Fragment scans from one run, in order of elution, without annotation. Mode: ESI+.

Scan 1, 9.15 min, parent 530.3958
(528.3951, 11);
(527.4041, 8);
(432.4073, 11);
(432.3739, 8);
(431.3806, 37);
(430.3815, 100);
(430.3321, 7);
(205.1197, 9);
(165.0909, 50);
(164.0826, 27)

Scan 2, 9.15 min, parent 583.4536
(583.4552, 65);
(581.4384, 100);
(558.0135, 4);
(360.2739, 4);
(255.2334, 4);
(233.1749, 9);
(197.1942, 4);
(175.1316, 12);
(137.1055, 5);
(117.0910, 17)

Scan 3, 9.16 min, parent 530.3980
(432.3905, 4);
(431.3847, 35);
(430.3798, 100);
(206.1295, 4);
(205.1200, 5);
(166.0939, 11);
(165.0905, 55);
(164.0832, 15);
(137.0956, 5);
(136.0906, 5)

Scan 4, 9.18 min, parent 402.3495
(402.3490, 100);
(400.2995, 3);
(192.1168, 3);
(191.1083, 3);
(178.0867, 4);
(177.0900, 18);
(150.0674, 3);
(138.0692, 12);
(137.0601, 35);
(136.0536, 10)

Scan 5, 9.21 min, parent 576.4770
(576.4789, 19);
(573.3744, 14);
(475.3628, 16);
(283.2668, 15);
(255.2323, 19);
(228.2005, 16);
(227.2014, 100);
(209.0574, 16);
(199.1688, 12);
(99.0832, 12)

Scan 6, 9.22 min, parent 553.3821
(553.3812, 100);
(551.5148, 16);
(550.6196, 16);
(550.5790, 23);
(501.4482, 11);
(271.2184, 11);
(227.2004, 20);
(165.1056, 11);
(136.1269, 11);
(81.0676, 10)

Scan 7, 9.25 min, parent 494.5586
(494.5638, 100);
(456.3349, 4);
(437.3695, 5);
(419.0735, 4);
(283.1712, 5);
(270.3171, 5);
(267.1745, 9);
(242.2811, 4);
(98.9840, 47);
(87.0451, 8)

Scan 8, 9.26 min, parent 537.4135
(537.4156, 100);
(473.9253, 8);
(435.2324, 8);
(299.2852, 10);
(292.0478, 9);
(282.2784, 92);
(281.2901, 11);
(198.9128, 14);
(89.0602, 11);
(87.0473, 17)

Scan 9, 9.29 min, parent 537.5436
(489.3415, 9);
(299.3060, 12);
(283.2818, 20);
(282.2782, 100);
(281.2992, 21);
(225.0438, 8);
(203.1274, 12);
(199.1565, 10);
(175.1345, 13);
(87.0505, 8)

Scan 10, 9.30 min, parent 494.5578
(492.5488, 19);
(437.3856, 11);
(435.3590, 25);
(369.3450, 11);
(341.3041, 12);
(271.3278, 12);
(267.1704, 31);
(236.2376, 18);
(157.1221, 21);
(98.9847, 100)

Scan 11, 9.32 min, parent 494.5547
(492.4540, 17);
(437.3600, 10);
(436.3616, 22);
(435.3616, 48);
(267.1765, 34);
(185.1169, 12);
(147.1017, 13);
(116.9958, 17);
(98.9848, 100);
(92.9843, 14)

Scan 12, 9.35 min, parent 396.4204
(396.4223, 100);
(377.2845, 7);
(354.9642, 5);
(256.2624, 5);
(228.2321, 13);
(199.0143, 4);
(149.1228, 8);
(84.0426, 5)

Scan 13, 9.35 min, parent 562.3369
(560.3852, 15);
(559.3891, 37);
(515.3303, 11);
(515.2864, 11);
(327.3398, 11);
(310.3102, 69);
(299.3175, 11);
(282.2784, 100);
(96.9396, 12);
(87.0458, 10)

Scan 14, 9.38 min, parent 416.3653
(416.3655, 100);
(414.3709, 18);
(219.1383, 13);
(191.1049, 15);
(187.1106, 11);
(177.0908, 16);
(152.0843, 28);
(151.0775, 55);
(150.0710, 30);
(123.0777, 18)

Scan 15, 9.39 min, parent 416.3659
(416.3644, 100);
(205.1230, 4);
(201.1247, 3);
(191.1061, 11);
(177.0871, 9);
(152.0813, 19);
(151.0761, 57);
(150.0664, 6);
(135.0829, 4);
(119.0897, 5)

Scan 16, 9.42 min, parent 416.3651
(416.3653, 100);
(205.1222, 4);
(192.1103, 3);
(191.1072, 17);
(177.0927, 5);
(165.0901, 2);
(152.0805, 8);
(151.0757, 67);
(150.0676, 13);
(123.0809, 4)

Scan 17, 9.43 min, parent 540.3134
(540.3163, 40);
(538.5298, 24);
(538.4282, 24);
(537.5443, 45);
(283.2855, 25);
(282.2805, 100);
(282.2428, 12);
(281.2990, 36);
(234.9990, 13);
(87.0460, 34)

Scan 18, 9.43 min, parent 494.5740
(494.5675, 100);
(492.5551, 3);
(453.3364, 4);
(435.3467, 5);
(308.2007, 3);
(267.1771, 3);
(255.2308, 3);
(165.1019, 4);
(99.1198, 5);
(98.9847, 28)

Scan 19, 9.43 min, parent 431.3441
(429.3743, 81);
(429.3141, 11);
(220.1429, 7);
(207.0965, 10);
(191.1057, 7);
(179.0765, 8);
(167.0728, 16);
(165.0908, 30);
(151.0759, 7);
(98.9848, 100)

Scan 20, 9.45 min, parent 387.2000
(387.2002, 100);
(385.2882, 23);
(385.2516, 25);
(341.1982, 13);
(339.3529, 9);
(295.1830, 9);
(207.0320, 15);
(123.0802, 9);
(107.0844, 8);
(95.0785, 9)

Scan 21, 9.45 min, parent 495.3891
(493.5540, 8);
(435.3617, 18);
(326.7864, 8);
(285.3004, 7);
(197.0775, 8);
(189.0467, 6);
(149.1367, 6);
(98.9843, 100);
(97.0653, 6);
(87.0427, 9)

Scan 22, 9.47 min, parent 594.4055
(594.4061, 100);
(591.9218, 23);
(591.3733, 19);
(311.3002, 29);
(310.3126, 44);
(283.2691, 13);
(227.2089, 21);
(156.0987, 14);
(116.0760, 12);
(87.0436, 21)

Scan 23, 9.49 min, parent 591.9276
(589.5392, 42);
(588.8848, 44);
(310.3117, 100);
(301.7064, 34);
(283.2614, 34);
(255.2303, 41);
(251.1475, 35);
(227.2047, 44);
(175.1317, 52);
(154.1223, 30)

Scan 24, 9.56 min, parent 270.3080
(227.2566, 49);
(151.1455, 76);
(139.1128, 100);
(121.1033, 46)

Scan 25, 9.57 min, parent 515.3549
(515.3539, 100);
(513.3362, 8);
(469.3106, 6);
(436.3626, 7);
(345.1565, 5);
(328.2117, 5);
(230.0628, 6);
(228.2322, 7);
(98.9867, 19);
(84.0453, 14)

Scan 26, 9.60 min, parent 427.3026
(427.3065, 100);
(229.1846, 13);
(205.1254, 18);
(203.1393, 11);
(186.1116, 11);
(177.0896, 11);
(165.0936, 74);
(163.1103, 34);
(151.0399, 16);
(149.0941, 20)

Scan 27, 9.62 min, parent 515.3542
(515.3528, 100);
(513.3397, 9);
(436.3598, 10);
(267.1652, 7);
(190.9021, 11);
(176.9620, 8);
(140.0481, 9);
(98.9849, 11);
(84.0443, 10);
(81.0316, 6)

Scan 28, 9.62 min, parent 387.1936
(385.2912, 25);
(385.2563, 100);
(384.8493, 20);
(369.3614, 26);
(369.3332, 35);
(339.3499, 33);
(300.9586, 20);
(283.2582, 25);
(131.0846, 29);
(80.9466, 25)

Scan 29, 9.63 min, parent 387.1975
(387.2008, 100);
(385.3678, 11);
(385.2632, 37);
(369.3596, 20);
(341.1981, 22);
(219.2059, 7);
(203.1415, 6);
(168.0803, 7);
(145.1031, 11);
(133.0861, 9)

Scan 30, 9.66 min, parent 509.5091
(416.3880, 13);
(299.2995, 13);
(283.2802, 36);
(282.2830, 45);
(281.2947, 23);
(272.2780, 16);
(255.2495, 16);
(254.2477, 100);
(87.0475, 10);
(85.1035, 12)

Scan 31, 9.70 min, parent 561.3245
(561.3292, 100);
(559.3869, 96);
(559.3177, 20);
(516.3250, 6);
(515.3401, 9);
(511.3426, 7);
(310.3095, 22);
(287.2431, 6);
(282.2792, 25);
(161.1285, 6)

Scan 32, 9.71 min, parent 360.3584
(358.3739, 25);
(358.2657, 68);
(358.1888, 28);
(340.3591, 26);
(340.1867, 35);
(315.1420, 24);
(268.2914, 28);
(179.1788, 57);
(91.0538, 100)

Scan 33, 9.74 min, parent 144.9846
(144.9817, 55);
(131.9615, 63);
(128.1430, 6);
(122.9688, 8);
(121.9671, 100);
(103.9578, 7)

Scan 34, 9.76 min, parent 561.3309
(561.3244, 100);
(559.5272, 12);
(559.4590, 7);
(559.3804, 74);
(516.3157, 9);
(515.3155, 8);
(310.3127, 14);
(282.2777, 13);
(226.1199, 9);
(124.0867, 13)

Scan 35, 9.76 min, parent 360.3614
(360.3653, 100);
(358.3779, 4);
(358.1848, 5);
(269.3120, 6);
(268.3023, 13);
(255.2251, 4);
(225.1187, 5);
(95.0489, 4);
(91.0554, 17);
(81.0700, 4)

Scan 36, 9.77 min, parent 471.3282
(471.3311, 100);
(469.4096, 8);
(469.3564, 7);
(428.0066, 5);
(346.9032, 5);
(310.3025, 6);
(305.1108, 8);
(262.7997, 7);
(171.1341, 5);
(81.0715, 7)

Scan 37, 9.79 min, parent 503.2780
(503.2847, 100);
(501.3647, 9);
(501.2665, 9);
(457.2696, 10);
(399.2301, 6);
(361.1886, 6);
(296.2056, 6);
(270.2337, 7);
(247.1597, 13);
(157.0772, 11)

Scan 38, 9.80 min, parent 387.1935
(387.1970, 100);
(385.3712, 7);
(385.2535, 32);
(341.1958, 19);
(341.1675, 7);
(301.2204, 6);
(283.1241, 8);
(129.1308, 7);
(107.0844, 5);
(97.0639, 6)

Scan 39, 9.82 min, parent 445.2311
(443.3384, 92);
(443.3025, 100);
(399.2291, 27);
(320.1004, 18);
(308.0909, 19);
(304.3294, 24);
(187.0363, 19);
(140.9732, 19);
(139.0766, 17);
(83.0850, 17)

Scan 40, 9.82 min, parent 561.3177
(559.3777, 100);
(558.4255, 13);
(516.3298, 9);
(515.3168, 11);
(469.3010, 8);
(430.3797, 8);
(309.3209, 10);
(171.1355, 8);
(124.0888, 8);
(124.0344, 7)

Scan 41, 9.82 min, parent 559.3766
(559.3849, 100);
(557.3916, 13);
(556.3635, 20);
(516.3259, 21);
(515.3215, 20);
(373.2383, 14);
(226.1236, 14);
(172.9948, 13);
(99.1122, 12);
(87.0426, 17)

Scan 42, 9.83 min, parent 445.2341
(443.3399, 100);
(443.3015, 41);
(443.2661, 14);
(401.1496, 14);
(399.2345, 25);
(361.3031, 15);
(185.1311, 15);
(178.9615, 13);
(163.1503, 18);
(157.0994, 14)

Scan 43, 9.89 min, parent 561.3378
(559.5225, 13);
(559.3839, 100);
(525.4871, 6);
(469.2885, 6);
(359.7404, 6);
(294.2447, 6);
(282.2929, 10);
(253.1446, 7);
(207.2071, 5);
(104.0654, 6)

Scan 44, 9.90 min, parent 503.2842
(503.2844, 100);
(501.3747, 14);
(500.3443, 11);
(458.2800, 14);
(457.2807, 18);
(411.2633, 9);
(165.0531, 9);
(105.0685, 9);
(89.0649, 8);
(87.0446, 11)

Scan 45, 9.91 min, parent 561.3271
(561.3280, 100);
(559.5249, 24);
(559.3807, 58);
(545.5177, 6);
(515.3152, 5);
(473.0140, 5);
(457.2802, 7);
(310.3096, 6);
(282.2871, 10);
(180.1099, 5)

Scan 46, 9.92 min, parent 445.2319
(443.3295, 100);
(443.2094, 19);
(442.3110, 33);
(430.0896, 15);
(428.4107, 24);
(399.2340, 26);
(383.3104, 16);
(373.1051, 17);
(193.0873, 15);
(149.0515, 14)

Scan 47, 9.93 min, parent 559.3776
(559.3818, 100);
(557.3699, 30);
(556.8919, 14);
(543.4787, 13);
(519.2645, 19);
(517.9894, 19);
(515.3142, 53);
(354.7816, 13);
(156.0977, 11);
(87.0455, 29)

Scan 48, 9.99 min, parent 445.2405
(445.2422, 100);
(443.3341, 31);
(443.3015, 24);
(443.2100, 8);
(436.1802, 5);
(399.2417, 32);
(342.2104, 6);
(261.1916, 6);
(206.1328, 5);
(201.0308, 7)

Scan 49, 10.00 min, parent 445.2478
(443.3341, 100);
(443.2903, 48);
(400.2435, 16);
(399.2461, 35);
(353.2251, 21);
(341.1780, 18);
(304.9708, 18);
(243.1194, 18);
(165.0533, 17);
(126.0300, 16)

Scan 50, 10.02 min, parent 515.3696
(513.3792, 100);
(509.3842, 84);
(497.3198, 70);
(373.0035, 73);
(364.2616, 68);
(336.7925, 68);
(284.2265, 78);
(219.0921, 73);
(98.9835, 78);
(86.1065, 73)

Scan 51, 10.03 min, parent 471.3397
(469.4101, 59);
(469.2097, 55);
(468.4304, 55);
(451.3815, 62);
(427.4105, 100);
(427.2639, 97);
(425.2827, 59);
(304.9079, 97);
(204.0573, 86)

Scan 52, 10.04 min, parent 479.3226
(479.3289, 100);
(476.4449, 7);
(464.4537, 8);
(436.9868, 7);
(361.2169, 7);
(311.1375, 10);
(165.0908, 7);
(142.9510, 7);
(98.9844, 22);
(80.9712, 7)

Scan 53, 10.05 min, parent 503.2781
(503.2790, 100);
(501.3788, 7);
(501.3297, 28);
(475.2900, 8);
(458.2763, 11);
(457.2826, 28);
(347.1700, 10);
(244.1260, 11);
(215.8645, 14);
(90.9744, 7)

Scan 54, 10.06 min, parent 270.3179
(270.3170, 100);
(268.2603, 6);
(226.2542, 5);
(189.1244, 5);
(141.1618, 5);
(137.0616, 6);
(135.0050, 7);
(85.0990, 8)

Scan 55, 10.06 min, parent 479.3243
(479.3235, 100);
(477.5789, 8);
(435.3531, 15);
(412.0747, 7);
(311.1325, 10);
(268.2350, 8);
(194.0934, 9);
(180.0872, 9);
(98.9876, 13);
(87.0471, 9)

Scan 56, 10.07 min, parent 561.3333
(561.3293, 100);
(559.5170, 19);
(559.3838, 95);
(538.9611, 6);
(522.2529, 5);
(515.3263, 25);
(473.2640, 9);
(316.7620, 7);
(297.0749, 6);
(124.0914, 8)

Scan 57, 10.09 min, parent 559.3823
(559.3846, 100);
(557.5316, 5);
(557.3666, 10);
(556.5964, 4);
(556.3798, 6);
(516.2880, 5);
(515.3256, 7);
(371.2230, 5);
(134.0228, 4);
(125.0731, 4)

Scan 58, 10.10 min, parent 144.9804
(144.9818, 25);
(131.9624, 30);
(121.9668, 100)

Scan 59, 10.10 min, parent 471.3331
(471.3307, 100);
(469.4407, 7);
(469.4059, 8);
(468.5446, 6);
(468.4364, 8);
(425.2727, 7);
(353.2576, 7);
(223.1187, 6);
(172.0923, 6);
(165.9307, 6)

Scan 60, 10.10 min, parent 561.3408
(559.5192, 56);
(559.3800, 100);
(558.5078, 10);
(515.3137, 28);
(480.3408, 10);
(443.2944, 12);
(310.3071, 15);
(282.2743, 14);
(124.0879, 14);
(91.8580, 9)

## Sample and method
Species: Homo sapiens
Mass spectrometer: maXis
Study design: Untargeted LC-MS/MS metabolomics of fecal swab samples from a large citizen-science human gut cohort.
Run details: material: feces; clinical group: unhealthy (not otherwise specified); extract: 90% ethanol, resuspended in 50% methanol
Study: AmericanGut3K dataset
MassIVE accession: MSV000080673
